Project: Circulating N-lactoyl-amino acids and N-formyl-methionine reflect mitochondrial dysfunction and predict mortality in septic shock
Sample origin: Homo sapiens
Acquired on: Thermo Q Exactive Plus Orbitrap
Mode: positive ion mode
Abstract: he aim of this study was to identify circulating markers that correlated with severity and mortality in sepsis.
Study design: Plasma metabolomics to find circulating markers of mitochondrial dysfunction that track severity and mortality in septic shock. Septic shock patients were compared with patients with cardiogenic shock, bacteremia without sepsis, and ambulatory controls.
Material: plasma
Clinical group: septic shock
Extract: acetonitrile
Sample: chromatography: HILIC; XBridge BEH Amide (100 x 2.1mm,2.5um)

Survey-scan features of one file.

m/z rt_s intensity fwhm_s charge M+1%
126.107 105 9.2e5 9 - -
229.166 105 7.5e5 15 1 12
154.095 105 7.1e5 13 - -
874.785 105 6.5e5 31 1 58
99.100 105 5.7e5 8 - -
126.112 105 5.5e5 4 - -
126.082 105 4.9e5 9 - -
340.248 105 4.2e5 7 - -
872.769 105 4.0e5 15 1 45
171.037 105 3.8e5 12 - -
480.308 105 3.6e5 6 - -
876.799 105 3.6e5 44 1 69
154.022 105 3.5e5 9 - -
126.103 105 3.2e5 12 - -
900.800 105 3.1e5 18 - -
478.293 105 3.1e5 7 - -
330.264 105 3.1e5 6 - -
848.768 105 2.7e5 18 1 47
70.065 105 2.1e5 13 - -
173.113 105 1.9e5 12 - -
100.112 105 1.8e5 96 - -
129.099 105 1.4e5 8 - -
194.092 105 1.2e5 13 - -
92.037 105 1.1e5 28 - -
600.281 105 8.5e4 80 - -
126.138 107 1.0e6 6 - -
126.043 107 1.0e6 9 - -
126.072 107 6.1e5 14 - -
126.077 107 4.6e5 13 - -
171.187 107 3.9e5 5 - -
414.321 107 3.1e5 6 - -
171.138 107 3.0e5 12 - -
154.107 107 2.8e5 7 - -
454.292 107 2.8e5 7 - -
154.076 107 2.4e5 9 - -
902.815 107 2.0e5 38 1 75
82.065 107 1.5e5 9 - -
846.753 107 1.2e5 13 - -
81.070 107 1.0e5 17 - -
111.092 107 8.8e4 11 - -
